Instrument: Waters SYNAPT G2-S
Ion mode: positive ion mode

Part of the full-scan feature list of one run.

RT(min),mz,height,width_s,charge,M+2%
10.13,733.541,4.4e2,20,-,-
10.13,489.295,4.3e2,8,-,-
10.13,639.481,3.9e2,16,-,-
10.13,797.738,3.6e2,9,-,-
10.15,538.359,7.4e2,5,-,-
10.15,919.712,5.7e2,14,-,-
10.15,427.282,5.1e2,9,-,-
10.15,857.700,4.9e2,22,-,-
10.16,689.478,5.8e2,10,-,-
10.16,462.291,5.6e2,17,-,-
10.16,794.726,4.0e2,10,-,-
10.18,473.399,2.1e3,8,1,-
10.18,511.355,1.9e3,8,1,-
10.18,578.660,8.7e2,17,1,-
10.20,338.342,2.9e3,5,-,-
10.20,577.446,2.5e3,8,2,-
10.20,568.933,5.6e2,9,2,-
10.20,826.624,5.3e2,24,-,-
10.22,782.597,6.0e2,23,-,-
10.22,439.194,4.8e2,24,-,-
10.24,747.532,1.4e3,4,-,-
10.24,797.740,6.1e2,26,-,-
10.24,776.535,5.8e2,51,-,-
10.24,748.545,5.7e2,12,-,-
10.24,411.345,5.3e2,5,-,-
10.24,794.718,4.8e2,47,1,-
10.24,672.505,4.5e2,5,-,-
10.24,768.705,4.5e2,25,-,-
10.24,814.603,3.9e2,14,-,-
10.26,848.768,7.7e2,25,-,-
10.26,533.311,7.2e2,26,-,-
10.26,803.657,6.0e2,10,-,-
10.26,395.168,5.0e2,12,-,-
10.26,771.561,4.7e2,33,-,-
10.26,719.532,4.5e2,9,-,-
10.26,818.676,3.9e2,14,-,-
10.28,703.504,1.8e3,4,2,-
10.28,725.519,1.5e3,4,-,-
10.28,867.682,4.6e2,13,-,-
10.28,703.440,3.8e2,12,-,-
10.28,236.167,3.8e2,4,-,-
10.30,701.440,8.7e2,6,-,-
10.30,738.573,6.8e2,12,-,-
10.31,681.492,3.3e3,4,2,-
10.31,733.518,4.9e2,12,-,-
10.31,839.653,3.6e2,25,-,-
10.31,900.798,3.6e2,34,-,-
10.33,659.983,3.2e3,3,-,-
10.33,393.239,7.3e2,19,-,-
10.33,761.569,4.1e2,33,-,-
10.33,552.635,3.6e2,26,-,-
10.35,637.467,5.5e3,4,2,-
10.35,577.441,5.9e2,18,-,-
10.35,549.410,5.8e2,10,-,-
10.35,804.650,4.5e2,13,-,-
10.35,512.379,4.3e2,22,-,-
10.35,482.404,3.8e2,33,-,-
10.35,593.420,3.7e2,9,-,-
10.36,615.453,5.1e3,4,2,-
10.36,523.340,6.2e2,6,-,-
10.36,875.576,5.2e2,14,1,-
10.36,443.304,4.9e2,17,-,-
10.36,860.599,4.6e2,5,1,-
10.36,483.219,4.2e2,19,-,-
10.36,354.285,3.6e2,26,-,-
10.38,801.638,4.8e2,19,-,-
10.38,864.679,4.7e2,6,-,-
10.38,870.737,4.3e2,45,-,-
10.38,539.358,3.6e2,22,-,-
10.40,593.440,5.5e3,4,2,-
10.40,684.202,2.4e3,13,1,47
10.40,506.317,8.9e2,68,-,-
10.40,716.541,4.3e2,9,-,-
10.40,898.770,4.2e2,26,-,-
10.40,700.575,4.0e2,18,-,-
10.40,460.274,4.0e2,17,-,-
10.40,790.587,3.6e2,24,-,-
10.40,826.632,3.6e2,8,-,-
10.42,571.428,6.2e3,4,2,-
10.42,787.583,3.8e2,40,-,-
10.42,702.532,3.7e2,10,-,-
10.43,549.414,5.3e3,4,2,-
10.43,540.903,1.5e3,3,-,-
10.43,466.535,8.7e2,6,-,-
10.45,527.401,4.2e3,4,2,-
10.45,758.219,9.4e2,10,-,-
10.45,583.405,4.9e2,22,-,-
10.45,467.539,4.9e2,5,-,-
10.45,796.748,4.3e2,6,-,-
10.45,649.410,4.1e2,7,-,-
10.45,920.712,3.6e2,18,-,-
10.47,606.467,2.9e3,8,2,-
10.47,505.389,2.5e3,4,2,-
10.47,869.694,5.8e2,12,-,-
10.47,1046.762,5.3e2,9,-,-
10.47,601.429,5.0e2,10,-,-
10.47,700.567,4.8e2,19,-,-
10.47,683.512,4.4e2,8,-,-
10.47,675.518,4.1e2,18,-,-
10.47,335.128,4.1e2,8,-,-
10.47,504.437,3.5e2,9,-,-
10.48,1002.728,1.4e3,9,1,-
10.48,361.365,8.0e2,47,-,-
10.48,792.670,4.7e2,36,-,-
10.48,335.167,4.4e2,16,-,-
10.48,742.616,4.0e2,30,-,-
10.51,817.666,1.3e3,20,-,-
10.51,859.603,1.3e3,17,1,-
10.51,483.374,1.2e3,4,-,-
10.51,419.316,1.0e3,17,1,-
10.51,782.720,8.4e2,8,1,-
10.51,848.772,7.4e2,7,-,-
10.51,801.691,6.0e2,31,-,-
10.51,827.655,5.2e2,40,-,-
10.51,733.536,5.0e2,11,-,-
10.51,834.753,4.6e2,25,-,-
10.51,383.316,4.4e2,12,-,-
10.51,351.099,4.3e2,13,-,-
10.51,744.548,3.9e2,11,-,-
10.51,731.520,3.7e2,31,-,-
10.53,958.701,2.8e3,8,1,-
10.53,904.681,1.4e3,5,1,32
10.53,638.483,6.1e2,63,-,-
10.53,964.762,5.3e2,8,-,-
10.53,533.304,5.0e2,10,-,-
10.53,813.636,3.9e2,6,-,-
10.53,813.695,3.7e2,10,-,-
10.55,860.664,2.8e3,4,1,-
10.55,758.221,1.2e3,22,-,-
10.55,705.494,4.5e2,7,1,-
10.56,816.640,1.8e3,3,-,-
10.56,447.403,1.5e3,5,1,-
10.56,759.221,1.1e3,22,-,-
10.56,357.213,6.6e2,7,-,-
10.56,614.483,4.0e2,35,-,-
10.56,187.126,3.8e2,76,-,-
10.58,914.676,4.5e3,9,1,18
10.58,959.698,1.0e3,4,-,-
10.58,816.653,6.2e2,19,-,-
10.58,754.689,3.8e2,8,-,-
10.60,772.611,2.1e3,4,1,-
10.60,794.719,7.6e2,15,-,-
10.60,935.608,6.2e2,6,-,-
10.60,829.674,5.4e2,12,-,-
10.60,703.487,4.6e2,8,-,-
10.60,964.778,3.6e2,6,-,-
10.62,612.555,1.6e3,5,1,-
10.62,686.557,4.1e2,9,-,-
10.63,870.649,7.1e3,10,1,16
10.63,891.582,9.3e2,5,1,-
10.63,760.219,7.9e2,19,-,-
10.63,434.358,5.6e2,4,-,-
10.63,895.713,4.2e2,40,-,-
10.63,815.638,3.6e2,21,-,-
10.65,847.554,1.2e3,11,1,-
10.65,684.563,1.1e3,6,-,-
10.65,891.575,9.3e2,8,1,-
10.65,471.285,6.8e2,10,-,-
10.65,733.513,5.2e2,7,-,-
10.65,830.671,5.1e2,19,-,-
10.65,745.539,4.6e2,22,-,-
10.65,732.532,4.5e2,7,-,-
10.65,706.509,4.4e2,8,-,-
10.65,761.562,3.6e2,20,-,-
10.67,640.534,1.6e3,4,-,-
10.67,847.540,9.0e2,6,-,-
10.67,489.281,7.8e2,7,-,-
10.67,787.624,3.7e2,30,-,-
10.68,610.183,4.4e3,8,1,50
10.68,596.508,1.4e3,3,-,-
10.68,565.565,6.1e2,11,-,-
10.70,804.531,7.6e2,10,-,-
10.70,911.656,6.6e2,5,1,-
10.72,635.486,2.4e3,10,2,-
10.72,831.581,5.5e2,5,-,-
10.72,870.700,5.1e2,23,-,-
10.72,964.766,4.6e2,22,1,-
10.72,588.551,4.1e2,14,-,-
10.74,447.403,1.0e3,6,-,-
10.74,151.098,5.5e2,13,-,-
10.74,952.726,3.6e2,45,-,-
10.75,803.525,1.9e3,9,-,-
10.75,743.525,1.3e3,8,1,-
10.75,719.517,1.1e3,10,1,-
10.75,489.288,8.0e2,6,-,-
10.75,587.546,6.3e2,11,-,-
10.75,603.521,5.9e2,9,-,-
10.75,788.558,5.1e2,7,-,-
10.75,856.685,3.6e2,32,-,-
10.78,227.201,1.4e3,27,1,-
10.78,831.681,1.4e3,53,-,-
10.78,455.313,1.3e3,8,1,-
10.78,471.287,1.2e3,6,1,-
10.78,719.523,9.1e2,18,1,-
10.78,815.707,8.0e2,37,1,-
10.78,843.688,6.6e2,14,-,-
10.78,698.591,6.2e2,18,-,-
10.78,919.695,5.9e2,13,1,-
10.78,768.706,5.8e2,11,1,-
10.78,473.307,5.8e2,13,-,-
